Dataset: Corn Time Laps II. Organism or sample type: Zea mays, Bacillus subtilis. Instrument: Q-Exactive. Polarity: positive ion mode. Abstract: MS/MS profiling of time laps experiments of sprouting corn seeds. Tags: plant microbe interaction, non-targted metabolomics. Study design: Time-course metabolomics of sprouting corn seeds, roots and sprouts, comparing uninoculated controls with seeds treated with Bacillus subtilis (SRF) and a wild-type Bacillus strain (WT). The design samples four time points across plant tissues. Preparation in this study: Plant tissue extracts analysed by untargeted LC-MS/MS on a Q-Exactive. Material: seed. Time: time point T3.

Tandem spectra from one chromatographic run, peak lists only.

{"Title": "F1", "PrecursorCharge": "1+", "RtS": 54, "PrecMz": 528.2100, "ions": [[187.1078, 16], [217.0972, 14], [235.1075, 53], [263.1024, 23], [265.1176, 22], [279.1334, 44], [444.1763, 100], [474.1857, 22], [492.1965, 26], [510.2069, 16]]}

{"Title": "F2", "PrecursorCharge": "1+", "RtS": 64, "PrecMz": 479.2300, "ions": [[86.0965, 44], [138.0526, 13], [154.0839, 13], [183.1128, 12], [200.1394, 26], [228.1343, 13], [242.1499, 18], [251.1365, 100], [395.1950, 45], [425.2056, 12]]}

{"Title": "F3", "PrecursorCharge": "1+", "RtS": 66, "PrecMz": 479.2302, "ions": [[86.0965, 24], [138.0525, 12], [154.0838, 12], [183.1126, 6], [200.1393, 13], [242.1499, 7], [251.1364, 100], [378.1664, 7], [395.1949, 25], [425.2062, 7]]}

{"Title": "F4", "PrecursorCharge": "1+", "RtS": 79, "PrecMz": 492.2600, "ions": [[164.1072, 25], [212.1281, 19], [217.1184, 19], [229.1548, 28], [230.1387, 62], [261.1595, 30], [309.1797, 17], [408.2130, 100], [438.2239, 28], [456.2341, 55]]}

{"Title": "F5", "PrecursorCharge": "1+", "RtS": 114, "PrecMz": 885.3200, "ions": [[120.0806, 13], [157.0972, 56], [166.0864, 15], [173.1287, 3], [185.0921, 47], [263.1387, 52], [350.1712, 100]]}

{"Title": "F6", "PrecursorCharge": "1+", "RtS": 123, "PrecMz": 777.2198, "ions": [[123.0440, 5], [137.0470, 5], [153.0543, 6], [166.0499, 90], [181.0369, 12], [194.0447, 100], [196.0603, 57], [212.0553, 34], [224.0554, 93], [242.0657, 20]]}

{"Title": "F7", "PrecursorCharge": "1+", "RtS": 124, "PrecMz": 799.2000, "ions": [[86.0967, 4], [136.0757, 6], [185.0420, 72], [191.0550, 13], [203.0527, 13], [231.0475, 46], [237.1233, 26], [265.1186, 12], [396.0899, 15], [426.1007, 100]]}

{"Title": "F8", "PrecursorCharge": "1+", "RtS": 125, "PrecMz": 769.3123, "ions": [[86.0965, 9], [101.0707, 3], [132.1017, 5], [136.0757, 83], [173.1284, 4], [207.1128, 100], [213.1237, 6], [235.1076, 63], [295.1640, 8], [366.2039, 12]]}

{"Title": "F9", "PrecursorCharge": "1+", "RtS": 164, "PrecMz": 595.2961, "ions": [[86.0965, 8], [174.0760, 5], [221.1284, 18], [249.1237, 6], [251.1386, 18], [263.1386, 100], [269.1490, 14], [279.1331, 9], [287.1606, 5], [511.2574, 4]]}

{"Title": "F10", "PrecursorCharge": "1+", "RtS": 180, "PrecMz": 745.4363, "ions": [[86.0965, 37], [207.0765, 47], [229.1546, 100], [237.0870, 47], [255.0972, 27], [273.1076, 30], [320.1601, 38], [350.1710, 34], [433.2449, 21], [463.2550, 21]]}

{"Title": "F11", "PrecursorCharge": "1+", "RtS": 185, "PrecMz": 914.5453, "ions": [[183.1495, 47], [194.1175, 68], [229.1546, 69], [230.1388, 44], [277.1908, 48], [298.1755, 59], [305.1850, 37], [307.2003, 100], [335.1968, 57], [526.3234, 56]]}

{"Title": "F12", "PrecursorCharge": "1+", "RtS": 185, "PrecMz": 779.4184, "ions": [[86.0965, 29], [263.1385, 100], [292.1651, 15], [320.1603, 18], [322.1756, 23], [332.1598, 16], [340.1867, 24], [350.1710, 32], [368.1815, 20], [463.2547, 23]]}

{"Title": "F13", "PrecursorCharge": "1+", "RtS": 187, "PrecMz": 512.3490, "ions": [[84.0442, 2], [86.0964, 42], [120.0808, 4], [143.1180, 12], [171.1126, 8], [183.1492, 5], [229.1546, 100], [342.2392, 5], [364.2187, 2]]}

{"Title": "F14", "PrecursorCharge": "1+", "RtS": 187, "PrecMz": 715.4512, "ions": [[86.0964, 13], [98.0599, 10], [126.0548, 10], [136.0756, 24], [230.1387, 8], [233.1284, 24], [261.1230, 15], [295.1649, 9], [392.2185, 13], [489.2704, 100]]}

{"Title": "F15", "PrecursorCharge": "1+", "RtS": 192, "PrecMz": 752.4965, "ions": [[86.0965, 44], [183.1492, 71], [185.0920, 22], [211.1441, 69], [229.1546, 100], [280.1648, 33], [298.1752, 89], [316.1862, 40], [524.3443, 25], [526.3234, 60]]}

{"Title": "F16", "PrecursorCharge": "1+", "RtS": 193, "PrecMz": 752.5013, "ions": [[86.0965, 44], [183.1493, 75], [185.0923, 24], [211.1442, 69], [229.1548, 100], [280.1649, 34], [298.1754, 96], [316.1864, 36], [524.3453, 25], [526.3235, 61]]}

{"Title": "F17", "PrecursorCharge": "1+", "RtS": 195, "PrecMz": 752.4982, "ions": [[86.0965, 47], [157.0973, 20], [183.1492, 86], [185.0924, 21], [211.1443, 74], [229.1545, 100], [280.1655, 35], [298.1755, 92], [316.1859, 31], [526.3245, 67]]}

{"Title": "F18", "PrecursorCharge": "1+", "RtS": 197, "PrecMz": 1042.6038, "ions": [[86.0965, 50], [183.1492, 58], [207.0766, 61], [211.1441, 59], [229.1546, 100], [237.0870, 79], [298.1753, 75], [320.1602, 46], [350.1712, 52], [526.3232, 72]]}

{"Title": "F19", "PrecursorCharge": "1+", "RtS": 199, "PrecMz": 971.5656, "ions": [[183.1492, 75], [211.1442, 59], [221.1283, 47], [229.1546, 100], [251.1388, 97], [269.1494, 40], [279.1333, 61], [298.1753, 89], [392.2181, 42], [526.3234, 77]]}

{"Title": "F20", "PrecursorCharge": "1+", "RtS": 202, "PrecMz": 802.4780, "ions": [[86.0965, 24], [110.0711, 37], [136.0756, 27], [183.1496, 21], [233.1283, 24], [261.1230, 15], [269.1620, 18], [322.1747, 18], [392.2177, 21], [489.2709, 100]]}

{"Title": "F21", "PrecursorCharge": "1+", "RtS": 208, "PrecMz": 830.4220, "ions": [[119.0488, 8], [147.0440, 100], [203.1175, 13], [204.1019, 64], [213.1276, 82], [274.1910, 12], [275.1746, 10], [292.2008, 20], [438.2379, 13], [812.4122, 75]]}

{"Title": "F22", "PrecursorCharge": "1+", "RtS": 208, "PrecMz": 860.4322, "ions": [[145.0284, 24], [147.0440, 21], [177.0546, 84], [204.1019, 76], [213.1273, 100], [274.1920, 13], [275.1754, 14], [292.2005, 27], [468.2490, 48], [842.4211, 59]]}

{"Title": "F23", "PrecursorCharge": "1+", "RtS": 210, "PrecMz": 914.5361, "ions": [[86.0965, 100], [157.0972, 17], [183.1491, 39], [211.1438, 30], [242.1499, 28], [263.1385, 57], [298.1756, 30], [350.1721, 20], [560.3074, 36], [652.4017, 18]]}

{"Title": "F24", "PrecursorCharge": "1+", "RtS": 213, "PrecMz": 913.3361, "ions": [[86.0963, 8], [106.0265, 5], [136.0757, 4], [137.0682, 4], [242.0788, 21], [256.0954, 4], [287.1362, 24], [463.1837, 100], [895.3193, 4], [913.3354, 49]]}

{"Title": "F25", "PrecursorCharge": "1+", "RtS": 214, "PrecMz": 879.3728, "ions": [[145.0284, 23], [177.0546, 100], [248.1281, 5], [291.0654, 8], [323.0914, 39], [411.1914, 11], [422.1596, 4], [439.1877, 30], [587.2396, 9], [615.2334, 14]]}

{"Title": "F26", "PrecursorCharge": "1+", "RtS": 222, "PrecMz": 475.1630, "ions": [[86.0964, 10], [117.0333, 3], [120.0810, 3], [136.0755, 2], [145.0283, 32], [177.0546, 100], [178.9898, 3], [263.1379, 3], [282.0877, 6], [299.1158, 16]]}

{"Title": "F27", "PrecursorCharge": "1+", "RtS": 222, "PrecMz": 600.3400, "ions": [[76.0218, 41], [144.0115, 11], [147.0443, 12], [162.0220, 58], [179.0485, 100], [233.0589, 15], [263.1391, 18], [275.2003, 44], [293.2109, 22], [308.0899, 22]]}

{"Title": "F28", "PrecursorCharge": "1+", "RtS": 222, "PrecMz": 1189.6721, "ions": [[86.0966, 66], [183.1491, 100], [207.0774, 65], [211.1436, 87], [237.0864, 87], [298.1757, 64], [320.1600, 51], [350.1710, 61], [463.2551, 46], [673.3953, 61]]}

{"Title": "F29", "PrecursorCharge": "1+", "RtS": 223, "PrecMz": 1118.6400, "ions": [[86.0966, 46], [183.1491, 100], [211.1441, 60], [221.1284, 42], [251.1384, 80], [269.1488, 28], [279.1328, 46], [298.1753, 44], [376.2254, 32], [673.3945, 43]]}

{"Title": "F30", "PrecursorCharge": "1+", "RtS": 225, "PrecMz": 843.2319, "ions": [[86.0964, 3], [120.0807, 1], [145.0282, 2], [177.0545, 8], [329.0835, 8], [343.0788, 31], [343.1210, 1], [537.1374, 19], [555.1516, 3], [843.2313, 100]]}

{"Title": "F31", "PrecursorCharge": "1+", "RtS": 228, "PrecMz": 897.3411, "ions": [[106.0261, 7], [137.0690, 6], [228.0638, 2], [242.0786, 18], [243.0874, 2], [256.0941, 9], [287.1359, 22], [463.1837, 100], [897.3409, 57]]}

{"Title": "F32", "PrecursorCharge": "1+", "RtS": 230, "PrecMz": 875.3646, "ions": [[86.0966, 7], [137.0598, 10], [145.0283, 19], [167.0702, 19], [177.0546, 100], [205.0472, 31], [291.1324, 15], [565.2078, 8], [593.2007, 9], [681.3002, 11]]}

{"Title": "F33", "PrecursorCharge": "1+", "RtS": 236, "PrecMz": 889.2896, "ions": [[86.0965, 19], [203.0314, 89], [204.0390, 25], [219.0630, 67], [421.1272, 10], [438.1282, 29], [439.1363, 40], [440.1437, 52], [664.2120, 100], [889.2914, 82]]}

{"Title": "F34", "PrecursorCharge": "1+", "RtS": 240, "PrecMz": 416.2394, "ions": [[81.0702, 4], [98.0963, 29], [132.0113, 32], [144.1019, 60], [187.0783, 25], [189.1124, 8], [230.1208, 100], [277.2162, 12], [370.2418, 9], [416.2409, 61]]}

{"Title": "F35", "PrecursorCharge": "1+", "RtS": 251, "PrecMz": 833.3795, "ions": [[86.0964, 3], [145.0284, 15], [177.0546, 100], [213.1273, 62], [248.1285, 4], [265.1539, 41], [291.1339, 4], [357.1701, 4], [441.2011, 28], [453.0323, 2]]}

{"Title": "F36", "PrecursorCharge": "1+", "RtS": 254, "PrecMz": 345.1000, "ions": [[141.8346, 2], [191.0697, 2], [284.0667, 20], [312.0617, 24], [313.1050, 15], [330.0732, 17], [345.0969, 100]]}

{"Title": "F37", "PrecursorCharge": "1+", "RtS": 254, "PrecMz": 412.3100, "ions": [[116.0705, 100], [196.0515, 4], [277.2159, 6], [307.1209, 18], [325.1317, 26], [330.1384, 6], [348.1515, 7], [366.2990, 18], [394.2551, 5], [412.3075, 27]]}

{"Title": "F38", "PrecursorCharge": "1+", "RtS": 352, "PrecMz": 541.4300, "ions": [[86.0966, 15], [104.0531, 4], [164.0743, 17], [194.1195, 4], [208.0970, 13], [220.0967, 6], [222.1128, 49], [240.1228, 100], [474.5071, 4], [541.4370, 85]]}

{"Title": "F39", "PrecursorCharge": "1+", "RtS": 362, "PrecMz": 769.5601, "ions": [[195.0028, 8], [242.1533, 24], [260.1658, 14], [270.1481, 22], [288.1602, 39], [306.1695, 22], [316.1544, 17], [334.1646, 100], [352.1757, 99], [408.2368, 34]]}

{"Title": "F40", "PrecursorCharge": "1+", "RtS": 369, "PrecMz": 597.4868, "ions": [[150.0911, 4], [163.1118, 10], [190.1221, 21], [192.1384, 39], [218.1179, 10], [236.1277, 17], [264.1229, 100], [282.1333, 70], [338.1953, 15], [447.3477, 4]]}

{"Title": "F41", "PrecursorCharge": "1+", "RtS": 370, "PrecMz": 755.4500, "ions": [[124.9373, 8], [132.0543, 2], [156.9638, 28], [179.0330, 2], [196.9951, 11], [325.2112, 28], [453.2371, 15], [475.2199, 33], [600.5070, 10], [755.4586, 100]]}

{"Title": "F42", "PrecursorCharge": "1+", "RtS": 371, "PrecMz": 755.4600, "ions": [[124.9375, 9], [156.9637, 27], [196.9952, 5], [325.2110, 32], [419.1908, 2], [453.2383, 15], [475.2199, 29], [600.5070, 10], [666.2015, 2], [755.4600, 100]]}

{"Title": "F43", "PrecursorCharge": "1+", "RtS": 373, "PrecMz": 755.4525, "ions": [[95.0855, 2], [124.9376, 6], [156.9639, 21], [196.9948, 7], [325.2114, 24], [453.2396, 12], [475.2204, 20], [600.5063, 7], [668.3226, 1], [755.4597, 100]]}

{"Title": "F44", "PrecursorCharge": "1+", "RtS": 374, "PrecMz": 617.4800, "ions": [[195.0995, 18], [235.1303, 25], [305.2430, 3], [335.2191, 85], [382.8684, 2], [617.4767, 100]]}

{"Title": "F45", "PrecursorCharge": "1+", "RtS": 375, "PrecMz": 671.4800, "ions": [[85.1010, 3], [91.0539, 3], [119.0855, 100], [120.0889, 26], [198.7975, 3], [231.9160, 3], [391.2439, 3], [436.7344, 3], [483.4719, 4], [671.4861, 54]]}

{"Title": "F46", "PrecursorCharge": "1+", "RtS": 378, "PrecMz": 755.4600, "ions": [[124.9373, 4], [156.9639, 20], [196.9954, 6], [325.2114, 24], [453.2387, 14], [475.2190, 25], [533.6196, 1], [600.5086, 7], [748.8371, 1], [755.4597, 100]]}

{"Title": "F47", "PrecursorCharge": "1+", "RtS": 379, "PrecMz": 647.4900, "ions": [[81.0700, 1], [313.2732, 4], [335.2190, 14], [367.1090, 7], [391.2451, 11], [423.1741, 9], [479.2353, 13], [535.2974, 19], [591.3599, 13], [647.4948, 100]]}

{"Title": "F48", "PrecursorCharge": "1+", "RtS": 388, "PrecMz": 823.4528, "ions": [[156.9640, 18], [196.9944, 4], [304.1547, 4], [325.2112, 22], [332.1496, 8], [350.1602, 8], [453.2362, 14], [475.2186, 23], [624.9674, 4], [755.4597, 100]]}

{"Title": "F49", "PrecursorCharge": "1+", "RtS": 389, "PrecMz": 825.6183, "ions": [[242.1538, 25], [260.1650, 15], [264.2686, 7], [270.1484, 20], [288.1587, 36], [306.1703, 24], [316.1558, 12], [334.1646, 75], [352.1757, 100], [757.4621, 8]]}

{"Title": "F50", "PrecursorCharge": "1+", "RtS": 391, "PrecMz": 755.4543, "ions": [[95.0854, 1], [124.9375, 6], [156.9636, 22], [196.9956, 8], [325.2110, 27], [453.2394, 10], [475.2198, 25], [572.0683, 1], [600.5035, 9], [755.4598, 100]]}

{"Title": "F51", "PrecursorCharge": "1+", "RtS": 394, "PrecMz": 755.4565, "ions": [[81.0700, 1], [124.9374, 6], [156.9637, 18], [196.9953, 6], [325.2115, 24], [453.2373, 12], [475.2203, 27], [589.1083, 1], [600.5078, 6], [755.4603, 100]]}

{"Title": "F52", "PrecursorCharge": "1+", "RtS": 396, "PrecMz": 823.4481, "ions": [[156.9642, 21], [316.8897, 4], [325.2095, 24], [391.2959, 3], [403.9137, 3], [453.2375, 6], [475.2221, 18], [613.3350, 4], [720.0345, 4], [755.4590, 100]]}

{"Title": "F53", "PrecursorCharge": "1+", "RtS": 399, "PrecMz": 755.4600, "ions": [[81.0699, 1], [124.9376, 3], [156.9634, 16], [196.9950, 5], [325.2109, 21], [370.7865, 2], [453.2375, 15], [475.2199, 23], [600.5081, 10], [755.4592, 100]]}

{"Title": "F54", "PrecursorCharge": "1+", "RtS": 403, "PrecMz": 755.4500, "ions": [[124.9375, 3], [156.9638, 20], [196.9947, 4], [325.2113, 24], [453.2395, 12], [475.2191, 23], [573.3482, 2], [600.5084, 11], [749.1200, 2], [755.4604, 100]]}

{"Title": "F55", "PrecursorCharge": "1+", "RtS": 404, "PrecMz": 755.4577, "ions": [[116.0405, 1], [124.9374, 7], [156.9639, 21], [196.9948, 8], [254.8789, 1], [325.2113, 31], [453.2386, 13], [475.2193, 25], [600.5052, 8], [755.4601, 100]]}

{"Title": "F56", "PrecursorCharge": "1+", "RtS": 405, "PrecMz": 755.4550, "ions": [[95.0856, 1], [124.9375, 5], [156.9643, 21], [196.9951, 7], [325.2107, 22], [419.1947, 1], [453.2379, 15], [475.2195, 27], [600.5096, 7], [755.4601, 100]]}

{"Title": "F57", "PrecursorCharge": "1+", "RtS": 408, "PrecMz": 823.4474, "ions": [[156.9636, 11], [249.8678, 3], [325.2128, 19], [344.3449, 3], [453.2376, 11], [475.2196, 18], [755.4595, 100]]}

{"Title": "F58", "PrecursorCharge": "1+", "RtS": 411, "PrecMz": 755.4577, "ions": [[124.9374, 6], [156.9640, 20], [196.9951, 6], [325.2115, 21], [419.1934, 2], [453.2374, 13], [475.2193, 22], [600.5118, 4], [673.9656, 1], [755.4602, 100]]}

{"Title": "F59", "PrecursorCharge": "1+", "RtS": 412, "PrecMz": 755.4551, "ions": [[81.0700, 2], [124.9375, 5], [156.9638, 19], [196.9950, 6], [325.2109, 24], [453.2381, 12], [475.2185, 22], [554.9361, 1], [600.5063, 6], [755.4593, 100]]}

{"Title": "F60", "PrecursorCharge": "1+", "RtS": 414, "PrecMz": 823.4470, "ions": [[118.0050, 3], [124.9375, 3], [156.9637, 18], [196.9945, 3], [217.1535, 3], [325.2114, 22], [453.2380, 7], [475.2192, 20], [650.8008, 3], [755.4612, 100]]}
